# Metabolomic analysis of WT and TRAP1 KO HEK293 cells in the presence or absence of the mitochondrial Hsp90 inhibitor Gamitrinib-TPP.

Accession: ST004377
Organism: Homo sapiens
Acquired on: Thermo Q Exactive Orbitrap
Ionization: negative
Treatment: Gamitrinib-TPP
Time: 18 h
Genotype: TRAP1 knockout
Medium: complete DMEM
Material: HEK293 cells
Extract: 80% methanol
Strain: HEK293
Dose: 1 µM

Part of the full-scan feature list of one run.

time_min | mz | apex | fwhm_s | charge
4.29 | 89.024 | 1.9e6 | 29 | -
4.29 | 166.994 | 1.1e6 | 82 | -
4.38 | 353.049 | 2.8e6 | 27 | 1
4.40 | 168.067 | 2.0e6 | 24 | 1
4.60 | 115.040 | 1.9e6 | 31 | 1
4.60 | 92.026 | 1.1e6 | 370 | 1
4.64 | 146.966 | 5.8e5 | 185 | -
4.80 | 141.017 | 7.3e6 | 32 | -
4.84 | 89.024 | 1.9e6 | 26 | -
4.87 | 111.020 | 7.9e5 | 26 | -
5.11 | 141.017 | 7.3e6 | 16 | -
5.20 | 97.041 | 7.9e5 | 215 | -
5.20 | 156.991 | 5.2e5 | 141 | -
5.27 | 141.017 | 7.7e6 | 9 | -
5.27 | 166.994 | 1.0e6 | 24 | -
5.29 | 89.024 | 1.9e6 | 9 | -
5.38 | 190.054 | 1.1e6 | 17 | 1
5.45 | 141.017 | 7.9e6 | 11 | -
5.49 | 89.024 | 2.0e6 | 17 | -
5.52 | 141.017 | 8.2e6 | 8 | -
5.58 | 134.047 | 6.7e5 | 8 | -
5.72 | 134.047 | 9.2e5 | 15 | 1
5.83 | 141.017 | 8.4e6 | 15 | -
5.90 | 166.994 | 1.0e6 | 20 | -
5.92 | 141.017 | 8.4e6 | 5 | -
6.01 | 112.052 | 5.9e5 | 17 | 1
6.10 | 141.017 | 8.7e6 | 12 | -
6.21 | 89.024 | 1.9e6 | 21 | -
6.21 | 85.030 | 5.8e5 | 23 | 1
6.26 | 141.017 | 9.0e6 | 12 | -
6.50 | 89.024 | 2.0e6 | 25 | -
6.50 | 156.991 | 5.2e5 | 41 | -
6.70 | 89.025 | 1.9e6 | 4 | -
6.76 | 141.017 | 9.8e6 | 43 | -
6.76 | 192.034 | 4.1e6 | 16 | 1
6.76 | 89.024 | 2.0e6 | 12 | -
6.94 | 166.994 | 1.1e6 | 69 | -
6.94 | 156.991 | 5.6e5 | 11 | -
7.00 | 89.024 | 2.1e6 | 14 | -
7.03 | 246.075 | 1.3e6 | 18 | 1
7.05 | 164.072 | 2.6e7 | 9 | 1
7.05 | 127.015 | 7.6e5 | 96 | -
7.07 | 130.087 | 2.0e6 | 4 | -
7.09 | 97.041 | 6.4e5 | 29 | -
7.13 | 114.020 | 5.8e5 | 92 | -
7.15 | 132.012 | 1.2e6 | 15 | 1
7.19 | 89.024 | 2.0e6 | 8 | -
7.28 | 130.087 | 4.2e7 | 15 | 1
7.28 | 131.091 | 2.8e6 | 16 | 1
7.34 | 97.041 | 6.4e5 | 45 | -
7.34 | 281.099 | 6.3e5 | 10 | 1
7.36 | 218.103 | 1.3e7 | 14 | 1
7.40 | 300.107 | 5.8e5 | 14 | 1
7.42 | 114.020 | 6.0e5 | 53 | -
7.44 | 88.004 | 1.0e6 | 65 | -
7.55 | 130.051 | 1.3e6 | 9 | 1
7.61 | 166.018 | 1.1e6 | 16 | 1
7.61 | 101.024 | 6.4e5 | 50 | -
7.63 | 212.091 | 1.5e6 | 19 | 1
7.69 | 181.051 | 6.1e5 | 14 | 1
7.74 | 89.024 | 2.2e6 | 14 | -
7.78 | 92.975 | 4.6e5 | 23 | -
7.87 | 141.017 | 1.3e7 | 97 | -
7.87 | 172.958 | 1.4e6 | 75 | -
7.87 | 164.072 | 1.2e6 | 5 | 1
7.87 | 146.966 | 1.0e6 | 5 | -
7.87 | 127.001 | 7.5e5 | 342 | 1
7.87 | 218.103 | 5.5e5 | 5 | -
7.91 | 89.024 | 5.8e6 | 5 | -
7.98 | 203.083 | 2.8e6 | 16 | 1
8.00 | 160.062 | 8.6e5 | 14 | 1
8.02 | 129.056 | 4.6e5 | 64 | -
8.04 | 148.044 | 6.4e6 | 14 | 1
8.04 | 230.047 | 9.2e5 | 17 | 1
8.08 | 243.062 | 6.5e5 | 17 | 1
8.10 | 143.108 | 6.7e5 | 10 | -
8.10 | 288.986 | 5.3e5 | 15 | -
8.13 | 89.024 | 8.5e7 | 9 | 1
8.13 | 171.028 | 1.9e6 | 19 | 1
8.15 | 187.042 | 6.6e6 | 18 | 1
8.15 | 90.028 | 2.9e6 | 6 | -
8.15 | 186.046 | 1.8e6 | 15 | 1
8.15 | 201.038 | 1.0e6 | 13 | 1
8.15 | 92.025 | 5.7e5 | 12 | -
8.15 | 97.041 | 5.7e5 | 13 | -
8.19 | 89.024 | 8.6e7 | 9 | 1
8.19 | 90.028 | 2.9e6 | 16 | -
8.34 | 143.991 | 5.0e5 | 21 | -
8.43 | 223.020 | 4.9e5 | 93 | -
8.45 | 146.966 | 2.0e6 | 17 | -
8.45 | 156.991 | 6.0e5 | 88 | -
8.50 | 198.075 | 6.4e5 | 14 | 1
8.52 | 127.015 | 8.2e5 | 92 | -
8.52 | 101.024 | 6.8e5 | 31 | -
8.52 | 92.025 | 4.9e5 | 20 | -
8.54 | 151.026 | 9.9e5 | 20 | 1
8.56 | 130.087 | 9.2e5 | 6 | -
8.58 | 116.072 | 1.7e7 | 15 | 1
8.58 | 114.020 | 6.2e5 | 34 | -
8.60 | 213.013 | 8.1e5 | 20 | 1
8.60 | 127.002 | 5.6e5 | 5 | -
8.60 | 151.061 | 4.4e5 | 20 | 1
8.66 | 114.056 | 6.5e6 | 15 | 1
8.68 | 128.035 | 8.4e7 | 15 | 1
8.68 | 257.078 | 1.3e6 | 10 | 1
8.68 | 130.087 | 9.2e5 | 13 | -
8.68 | 112.986 | 6.8e5 | 80 | -
8.68 | 92.975 | 5.1e5 | 109 | -
8.68 | 430.084 | 4.5e5 | 10 | 1
8.70 | 279.060 | 3.2e6 | 16 | 1
8.73 | 114.020 | 5.9e5 | 69 | -
8.75 | 155.010 | 1.3e6 | 14 | 1
8.75 | 111.020 | 6.9e5 | 22 | 1
8.77 | 114.020 | 5.5e5 | 6 | -
8.83 | 210.038 | 1.9e6 | 24 | 1
8.85 | 302.001 | 5.1e5 | 20 | -
8.88 | 130.087 | 7.2e5 | 104 | -
8.90 | 308.099 | 5.8e5 | 13 | 1
9.05 | 141.017 | 1.2e7 | 32 | 1
9.07 | 242.052 | 6.1e5 | 22 | -
9.13 | 179.056 | 1.8e6 | 23 | 1
9.13 | 217.003 | 1.2e6 | 202 | 1
9.13 | 326.109 | 1.1e6 | 13 | 1
9.16 | 146.046 | 1.6e7 | 14 | 1
9.16 | 215.033 | 3.1e6 | 24 | 1
9.16 | 201.026 | 9.2e5 | 205 | -
9.16 | 116.035 | 7.6e5 | 23 | 1
9.18 | 129.056 | 5.0e5 | 107 | -
9.20 | 180.067 | 9.6e6 | 16 | -
9.24 | 262.070 | 9.4e5 | 19 | 1
9.24 | 157.037 | 8.3e5 | 8 | -
9.35 | 157.037 | 1.1e6 | 12 | 1
9.37 | 89.025 | 4.7e6 | 8 | -
9.37 | 127.001 | 7.5e5 | 75 | -
9.52 | 181.072 | 6.4e6 | 17 | 1
9.52 | 217.048 | 1.7e6 | 17 | 1
9.52 | 232.979 | 6.5e5 | 37 | -
9.57 | 172.958 | 3.2e6 | 35 | -
9.57 | 208.935 | 7.2e5 | 32 | -
9.72 | 97.041 | 5.5e5 | 66 | -
9.81 | 71.014 | 1.1e6 | 9 | -
9.81 | 156.991 | 6.5e5 | 64 | -
9.87 | 164.039 | 5.4e5 | 13 | 1
9.90 | 141.017 | 1.2e7 | 71 | 1
9.90 | 71.014 | 1.5e6 | 5 | -
9.90 | 223.020 | 1.2e6 | 35 | 1
9.90 | 305.023 | 6.2e5 | 36 | -
9.90 | 97.041 | 5.5e5 | 8 | -
9.92 | 149.046 | 9.6e5 | 38 | -
9.92 | 105.019 | 5.5e5 | 16 | -
9.92 | 92.025 | 5.4e5 | 46 | -
9.94 | 127.015 | 8.8e5 | 84 | -
10.00 | 212.024 | 5.7e5 | 12 | -
10.06 | 71.014 | 1.8e6 | 6 | -
10.08 | 242.052 | 2.8e6 | 41 | 1
10.08 | 310.115 | 1.5e6 | 12 | 1
10.08 | 88.004 | 1.2e6 | 121 | 1
10.08 | 359.120 | 6.9e5 | 28 | 1
10.10 | 179.056 | 2.4e7 | 39 | 1
10.10 | 88.040 | 3.4e6 | 7 | -
10.10 | 130.051 | 1.5e6 | 13 | 1
10.12 | 212.065 | 2.0e6 | 19 | 1
10.12 | 114.020 | 6.5e5 | 22 | -
10.14 | 101.024 | 3.2e6 | 43 | -
10.14 | 283.114 | 2.1e6 | 13 | 1
10.14 | 71.014 | 1.7e6 | 7 | -
10.16 | 89.024 | 1.1e7 | 47 | -
10.16 | 310.126 | 4.4e6 | 16 | 1
10.16 | 113.024 | 4.1e6 | 39 | 1
10.16 | 161.046 | 3.7e6 | 37 | -
10.16 | 143.035 | 2.8e6 | 39 | 1
10.16 | 131.035 | 1.3e6 | 34 | 1
10.16 | 283.030 | 5.8e5 | 26 | -
10.18 | 130.062 | 6.6e6 | 17 | 1
10.18 | 143.108 | 6.5e5 | 11 | -
10.18 | 85.030 | 5.2e5 | 38 | -
10.20 | 127.015 | 9.5e5 | 8 | -
10.22 | 135.030 | 9.7e6 | 14 | 1
10.22 | 367.105 | 8.0e6 | 15 | 1
10.22 | 119.035 | 7.9e6 | 55 | -
10.22 | 239.077 | 4.6e6 | 37 | 1
10.22 | 225.062 | 5.5e5 | 38 | -
10.22 | 315.093 | 4.8e5 | 14 | -
10.22 | 92.975 | 4.7e5 | 93 | -
10.22 | 547.169 | 4.3e5 | 17 | 1
10.22 | 116.072 | 4.3e5 | 36 | -
10.24 | 366.109 | 2.1e6 | 15 | -
10.24 | 127.051 | 5.2e5 | 8 | 1
10.24 | 287.052 | 4.6e5 | 15 | -
10.26 | 298.114 | 4.1e7 | 15 | 1
10.28 | 271.102 | 1.5e6 | 12 | 1
10.28 | 115.040 | 7.7e5 | 89 | -
10.30 | 88.040 | 5.4e6 | 14 | -
10.30 | 72.009 | 8.9e5 | 17 | -
10.32 | 118.051 | 5.8e7 | 17 | 1
10.34 | 119.054 | 2.6e6 | 16 | 1
10.34 | 200.054 | 2.5e6 | 13 | 1
10.34 | 334.126 | 2.1e6 | 13 | 1
10.34 | 74.025 | 1.3e6 | 16 | 1
10.34 | 166.994 | 1.1e6 | 212 | -
